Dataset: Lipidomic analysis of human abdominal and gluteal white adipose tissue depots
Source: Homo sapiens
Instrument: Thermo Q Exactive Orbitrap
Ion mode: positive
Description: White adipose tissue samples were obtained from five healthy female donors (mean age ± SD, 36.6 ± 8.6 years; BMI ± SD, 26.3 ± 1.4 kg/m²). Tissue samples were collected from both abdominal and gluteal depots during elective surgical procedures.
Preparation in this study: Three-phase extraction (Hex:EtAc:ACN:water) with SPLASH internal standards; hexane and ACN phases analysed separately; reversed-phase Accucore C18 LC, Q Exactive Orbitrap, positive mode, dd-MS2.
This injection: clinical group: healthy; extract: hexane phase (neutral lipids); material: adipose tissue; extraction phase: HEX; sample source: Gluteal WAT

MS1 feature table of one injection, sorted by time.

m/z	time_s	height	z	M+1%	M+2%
518.3706	439	6.5e4	-	-	-
374.0638	439	6.0e4	-	-	-
780.6717	439	5.8e4	-	-	-
915.6704	441	1.4e6	1	55	19
537.3147	441	9.4e5	1	32	-
582.3725	441	7.4e5	-	-	-
366.3739	441	4.5e5	-	-	-
554.3411	441	4.1e5	-	-	-
559.2961	441	3.8e5	-	-	-
859.6078	441	2.5e5	-	-	-
289.1804	441	1.7e5	-	-	-
447.3742	441	1.1e5	-	-	-
385.8739	441	1.0e5	-	-	-
255.1961	441	7.4e4	-	-	-
554.4190	441	6.4e4	-	-	-
772.6163	441	6.3e4	-	-	-
376.3794	444	1.7e5	-	-	-
359.3529	444	1.5e5	-	-	-
504.8612	444	8.4e4	-	-	-
616.4603	444	7.8e4	-	-	-
754.6555	444	6.6e4	-	-	-
546.4009	444	6.4e4	-	-	-
904.7627	447	5.9e4	-	-	-
448.3920	449	7.7e5	-	-	-
915.7073	449	4.8e5	1	67	-
414.4317	449	3.4e5	1	24	-
561.3196	449	8.2e4	-	-	-
458.3492	449	7.2e4	-	-	-
726.6253	449	7.1e4	-	-	-
636.5584	449	6.1e4	-	-	-
431.3532	452	7.0e5	-	-	-
427.3793	452	3.4e5	-	-	-
444.4061	452	2.1e5	-	-	-
472.4379	452	1.9e5	-	-	-
582.3803	452	1.0e5	-	-	-
341.2696	452	7.9e4	-	-	-
510.3919	452	7.1e4	-	-	-
443.3536	452	6.3e4	-	-	-
556.3655	455	1.4e5	1	58	-
281.2119	455	7.5e4	-	-	-
289.2745	455	7.3e4	-	-	-
332.2802	455	6.7e4	-	-	-
536.3903	455	6.6e4	-	-	-
363.2535	455	6.0e4	-	-	-
307.1910	457	5.2e5	-	-	-
425.3639	457	4.9e5	1	31	-
649.4033	457	4.5e5	-	-	-
492.4435	457	1.1e5	-	-	-
375.8449	457	7.8e4	-	-	-
906.8477	457	7.3e4	-	-	-
644.4944	457	6.6e4	-	-	-
391.8299	457	6.0e4	-	-	-
915.6695	460	6.7e5	1	68	-
966.7987	460	8.1e4	-	-	-
304.1551	460	7.4e4	-	-	-
838.7493	460	5.6e4	-	-	-
506.4220	462	1.4e6	1	35	-
463.3204	462	1.0e5	-	-	-
499.3199	465	6.9e5	1	33	-
470.4215	465	2.1e5	1	33	-
615.4889	465	5.3e4	-	-	-
337.2359	468	6.9e4	-	-	-
352.3581	470	1.1e5	-	-	-
754.6559	470	5.2e4	-	-	-
433.3664	473	3.2e5	-	-	-
428.4109	473	1.2e5	-	-	-
491.1129	473	6.7e4	-	-	-
295.2129	473	5.5e4	-	-	-
540.4278	476	4.5e5	1	34	-
505.3533	476	1.0e5	-	-	-
545.3830	476	8.0e4	-	-	-
696.5797	476	6.9e4	-	-	-
572.4358	476	6.5e4	-	-	-
386.8789	476	5.5e4	-	-	-
345.2646	476	5.2e4	-	-	-
490.4035	478	5.4e5	1	28	-
358.8549	478	1.0e5	-	-	-
739.6294	478	7.2e4	-	-	-
409.2728	478	7.1e4	-	-	-
520.3341	478	6.1e4	-	-	-
767.6605	478	6.1e4	-	-	-
344.2439	478	5.7e4	-	-	-
698.5948	478	5.7e4	-	-	-
850.2534	481	7.1e5	1	85	61
558.4746	481	9.0e4	-	-	-
476.3091	481	7.8e4	-	-	-
651.8678	481	7.6e4	-	-	-
712.6096	481	6.4e4	-	-	-
470.3521	481	6.3e4	-	-	-
355.2851	484	9.3e5	1	22	-
694.4613	484	5.3e5	-	-	-
530.4429	484	3.4e5	1	34	-
520.4375	484	1.3e5	-	-	-
911.6605	484	9.0e4	-	-	-
486.3801	484	7.6e4	-	-	-
847.7608	484	6.4e4	-	-	-
369.2644	484	6.4e4	-	-	-
494.8309	484	5.8e4	-	-	-
460.2933	484	5.6e4	-	-	-
419.3530	486	2.6e5	-	-	-
546.4898	486	1.7e5	-	-	-
516.3921	486	1.2e5	-	-	-
328.2573	486	1.2e5	-	-	-
686.1837	486	9.2e4	-	-	-
371.1021	486	9.2e4	-	-	-
341.2331	486	7.9e4	-	-	-
458.3492	486	6.1e4	-	-	-
645.4683	486	6.0e4	-	-	-
514.8786	486	6.0e4	-	-	-
261.0931	486	5.8e4	-	-	-
626.2172	489	1.5e6	1	55	39
467.3179	489	4.0e5	1	33	-
445.3363	489	1.5e5	-	-	-
747.5361	489	6.1e4	-	-	-
497.3618	492	2.9e5	1	33	-
475.3798	492	2.3e5	1	37	-
513.3896	492	7.5e4	-	-	-
372.0668	492	7.4e4	-	-	-
513.4198	492	6.0e4	-	-	-
317.1158	494	8.6e4	-	-	-
371.2804	494	6.8e4	-	-	-
513.3369	494	6.7e4	-	-	-
447.3841	497	2.3e5	-	-	-
615.4890	497	5.6e4	-	-	-
317.8862	500	1.0e5	-	-	-
371.3279	500	5.9e4	-	-	-
576.4672	502	4.1e5	1	40	-
427.3583	502	2.9e5	-	-	-
569.3653	502	2.7e5	1	36	-
514.4106	502	1.0e5	-	-	-
271.1905	502	6.0e4	-	-	-
638.4747	502	5.9e4	-	-	-
302.2333	502	5.4e4	-	-	-
450.3478	505	8.2e5	1	31	-
428.3658	505	5.6e5	-	-	-
569.3866	505	3.9e5	1	30	-
564.4309	505	3.2e5	1	34	-
971.7338	505	2.0e5	-	-	-
466.3223	505	1.6e5	-	-	-
585.3602	505	1.0e5	-	-	-
592.4618	505	8.6e4	-	-	-
636.5577	505	6.6e4	-	-	-
611.5464	505	6.0e4	-	-	-
509.3258	505	5.6e4	-	-	-
780.6723	505	4.7e4	-	-	-
933.7774	508	1.0e6	1	66	22
978.8357	508	2.7e5	-	-	-
1192.8061	508	1.9e5	-	-	-
429.2614	508	7.1e4	-	-	-
544.4245	508	5.2e4	-	-	-
374.0640	510	6.8e4	-	-	-
395.3320	513	6.9e5	-	-	-
270.2151	513	7.7e4	-	-	-
494.5675	516	1.8e5	1	37	-
257.1002	518	5.9e4	-	-	-
504.3215	518	5.2e4	-	-	-
439.8729	518	5.0e4	-	-	-
698.5005	521	9.2e4	-	-	-
753.6449	521	7.6e4	-	-	-
603.5361	521	6.3e4	-	-	-
344.2440	521	6.0e4	-	-	-
325.2381	521	5.7e4	-	-	-
490.8712	521	5.6e4	-	-	-
351.1002	524	1.8e5	-	-	-
373.9009	524	5.8e4	-	-	-
409.3114	526	3.1e5	-	-	-
511.3782	526	1.1e5	-	-	-
446.8892	526	6.2e4	-	-	-
698.5946	526	6.1e4	-	-	-
342.8696	526	6.1e4	-	-	-
422.3429	529	3.1e5	-	-	-
417.3474	529	6.9e4	-	-	-
328.2575	529	5.4e4	-	-	-
510.3919	532	5.8e4	-	-	-
438.3484	534	1.3e6	1	28	-
416.3653	534	1.1e6	1	28	-
454.3221	534	2.8e5	-	-	-
546.4022	534	5.8e4	-	-	-
469.3669	537	5.9e5	1	34	-
433.3685	537	1.4e5	-	-	-
383.3320	540	1.8e5	-	-	-
453.8627	540	7.1e4	-	-	-
429.1235	540	5.4e4	-	-	-
306.2435	540	5.2e4	-	-	-
563.8231	540	5.0e4	-	-	-
924.2729	542	5.8e5	1	83	74
449.3616	542	7.0e4	-	-	-
371.2804	542	6.1e4	-	-	-
470.8532	542	5.7e4	-	-	-
607.3931	545	3.5e5	-	-	-
652.4510	545	3.1e5	-	-	-
702.8656	545	5.7e4	-	-	-
439.8732	548	5.8e4	-	-	-
586.4397	550	3.2e5	-	-	-
460.2936	550	5.5e4	-	-	-
533.4196	553	1.5e5	-	-	-
385.1549	553	6.3e4	-	-	-
640.5893	556	2.6e5	1	50	-
429.2616	556	6.0e4	-	-	-
647.4240	558	7.0e5	1	45	-
738.5238	558	5.2e5	-	-	-
383.3165	558	2.6e5	-	-	-
356.2891	558	1.9e5	-	-	-
301.9010	558	6.9e4	-	-	-
371.1022	558	6.5e4	-	-	-
712.6098	558	6.3e4	-	-	-
346.8811	558	6.2e4	-	-	-
754.6560	558	5.8e4	-	-	-
700.2360	561	1.6e6	1	63	50
547.4010	561	8.4e5	1	39	-
569.3828	561	7.1e5	1	39	-
710.4925	561	3.4e5	-	-	-
592.4590	561	2.5e5	-	-	-
255.1962	561	7.7e4	-	-	-
525.3940	561	7.2e4	-	-	-
349.0610	561	6.9e4	-	-	-
906.8478	564	6.7e4	-	-	-
513.4201	564	6.1e4	-	-	-
862.7881	564	5.9e4	-	-	-
554.4796	566	4.0e5	1	28	-
485.3617	566	3.7e5	1	36	-
559.4350	566	2.6e5	-	-	-
290.8673	566	1.3e5	-	-	-
436.8720	566	1.2e5	-	-	-
782.6515	566	6.9e4	-	-	-
536.1673	569	1.2e6	1	44	29
558.4744	569	3.1e5	-	-	-
270.2799	569	1.2e5	-	-	-
501.3357	569	1.2e5	-	-	-
503.4123	569	9.8e4	-	-	-
283.2273	569	8.6e4	-	-	-
363.2291	569	8.6e4	-	-	-
251.0008	569	8.3e4	-	-	-
259.1911	569	8.0e4	-	-	-
907.7802	569	7.0e4	-	-	-
259.9163	569	5.8e4	-	-	-
468.3379	572	1.6e6	1	30	-
493.3907	572	3.4e5	-	-	-
580.4956	572	2.3e5	-	-	-
881.7345	572	2.3e5	-	-	-
866.7801	572	9.3e4	-	-	-
411.1731	572	9.2e4	-	-	-
257.1906	572	9.0e4	-	-	-
482.4580	572	8.9e4	-	-	-
764.6417	572	8.8e4	-	-	-
836.7355	572	8.7e4	-	-	-
904.7643	572	8.4e4	-	-	-
767.6606	572	8.1e4	-	-	-
916.7986	572	8.0e4	-	-	-
315.2539	572	7.4e4	-	-	-
546.8330	572	7.1e4	-	-	-
463.3784	572	6.9e4	-	-	-
908.7920	572	6.8e4	-	-	-
780.6722	572	6.2e4	-	-	-
363.2537	572	6.1e4	-	-	-
401.2186	572	5.9e4	-	-	-
328.2575	572	5.7e4	-	-	-
607.3929	574	8.4e5	1	45	-
652.4509	574	4.4e5	-	-	-
624.4195	574	4.3e5	-	-	-
328.0823	574	1.0e5	-	-	-
354.8954	574	8.8e4	-	-	-
603.5359	574	7.1e4	-	-	-
838.7494	574	6.8e4	-	-	-
740.6403	577	7.6e4	-	-	-
509.3260	577	5.4e4	-	-	-
460.3352	580	5.1e5	-	-	-
461.3420	580	3.0e5	-	-	-
416.3749	580	1.8e5	-	-	-
562.4845	580	1.1e5	-	-	-
486.3802	580	8.2e4	-	-	-
872.7732	580	5.8e4	-	-	-
269.1755	580	5.8e4	-	-	-
624.5220	582	1.2e5	-	-	-
652.5534	582	8.3e4	-	-	-
598.5076	582	6.3e4	-	-	-
261.2221	582	5.8e4	-	-	-
363.1726	582	5.4e4	-	-	-
539.4090	585	2.8e5	1	42	-
426.8428	585	8.6e4	-	-	-
336.1295	588	1.1e5	-	-	-
483.3803	588	6.6e4	-	-	-
606.5109	590	2.2e5	-	-	-
536.5055	590	2.1e5	-	-	-
555.3824	590	5.4e4	-	-	-
255.2325	593	9.8e4	-	-	-
522.5989	596	2.8e5	1	44	-
664.4535	596	1.1e5	-	-	-
454.2941	596	6.0e4	-	-	-
660.4875	596	5.5e4	-	-	-
275.2012	596	5.5e4	-	-	-
647.4245	598	1.6e5	-	-	-
331.0030	598	1.4e5	-	-	-
758.5723	598	9.1e4	-	-	-
558.4720	598	8.7e4	-	-	-
596.4897	598	8.5e4	-	-	-
825.7754	598	6.3e4	-	-	-
284.9108	598	5.8e4	-	-	-
513.4199	598	5.6e4	-	-	-
611.5466	598	5.5e4	-	-	-
998.2918	601	4.7e5	1	89	77
519.4402	601	2.0e5	-	-	-
552.4336	601	1.2e5	-	-	-
376.2708	601	7.0e4	-	-	-
719.8556	601	6.1e4	-	-	-
269.1755	601	5.8e4	-	-	-
656.5842	601	5.7e4	-	-	-
287.2419	604	4.9e4	-	-	-
335.1262	606	4.9e5	-	-	-
692.8368	606	7.0e4	-	-	-
505.8929	606	6.2e4	-	-	-
301.1418	609	6.6e5	1	18	-
481.2854	609	5.7e4	-	-	-
417.3469	612	6.2e4	-	-	-
458.3489	612	5.7e4	-	-	-
531.4873	614	1.9e5	-	-	-
551.4260	614	1.0e5	-	-	-
261.1119	614	8.2e4	-	-	-
746.5657	614	6.8e4	-	-	-
446.8891	614	6.6e4	-	-	-
409.2729	614	4.9e4	-	-	-
521.3196	617	6.3e5	-	-	-
509.5058	617	4.3e5	1	37	-
299.1110	617	1.8e5	-	-	-
469.3299	617	1.7e5	-	-	-
634.8779	617	1.0e5	-	-	-
455.3147	617	9.1e4	-	-	-
372.0670	617	7.8e4	-	-	-
514.4849	619	1.0e5	-	-	-
881.7617	619	6.6e4	-	-	-
473.4003	622	9.7e5	1	36	-
357.1479	622	9.2e5	1	20	-
371.1636	622	8.3e5	1	19	-
531.4424	622	6.7e5	1	39	-
343.1322	622	3.9e5	-	-	-
385.1793	622	3.4e5	-	-	-
580.4956	622	2.9e5	-	-	-
686.5580	622	1.8e5	-	-	-
266.1735	622	1.3e5	-	-	-
497.4582	622	1.3e5	-	-	-
477.0980	622	1.3e5	-	-	-
442.1262	622	1.3e5	-	-	-
950.8049	622	1.1e5	-	-	-
456.1418	622	1.1e5	-	-	-
365.2786	622	1.1e5	-	-	-
624.8489	622	9.8e4	-	-	-
540.4280	622	9.7e4	-	-	-
273.1856	622	9.0e4	-	-	-
259.1333	622	8.9e4	-	-	-
546.4645	622	8.9e4	-	-	-
862.7514	622	8.7e4	-	-	-
651.8683	622	8.6e4	-	-	-
429.1234	622	8.2e4	-	-	-
901.8070	622	8.0e4	-	-	-
888.7671	622	7.5e4	-	-	-
655.5724	622	7.4e4	-	-	-
411.1201	622	7.1e4	-	-	-
281.2120	622	6.8e4	-	-	-
862.7884	622	6.5e4	-	-	-
906.8475	622	6.0e4	-	-	-
518.4583	625	1.0e6	1	37	-
672.5440	625	4.9e5	1	40	-
780.6370	625	4.8e5	1	48	17
524.5055	625	3.6e5	-	-	-
546.4886	625	2.2e5	-	-	-
517.4619	625	2.1e5	-	-	-
585.4511	625	2.1e5	-	-	-
642.5325	625	1.7e5	-	-	-
511.3566	625	1.5e5	-	-	-
511.4742	625	1.4e5	-	-	-
643.5340	625	1.3e5	-	-	-
544.4220	625	1.1e5	-	-	-
556.5308	625	1.1e5	3	137	-
415.1069	625	1.1e5	-	-	-
257.1002	625	1.0e5	-	-	-
294.2413	625	1.0e5	-	-	-
668.5481	625	9.7e4	-	-	-
495.3826	625	9.2e4	-	-	-
492.8856	625	9.0e4	-	-	-
641.8394	625	8.4e4	-	-	-
659.2888	625	8.3e4	-	-	-
696.5795	625	8.2e4	-	-	-
439.8730	625	7.2e4	-	-	-
375.8450	625	7.1e4	-	-	-
532.8834	625	6.7e4	-	-	-
698.5944	625	6.5e4	-	-	-
256.9627	625	6.3e4	-	-	-
494.8314	625	6.2e4	-	-	-
499.0806	625	6.0e4	-	-	-
632.5288	627	3.6e5	-	-	-
576.4987	627	3.1e5	-	-	-
662.5023	627	3.0e5	-	-	-
606.5110	627	1.5e5	-	-	-
528.5002	627	1.5e5	-	-	-
573.8512	627	1.1e5	-	-	-
670.5635	627	1.0e5	-	-	-
412.8543	627	8.0e4	-	-	-
774.2539	630	1.3e6	1	73	56
561.4504	630	1.2e6	1	35	-
554.5158	630	3.3e5	-	-	-
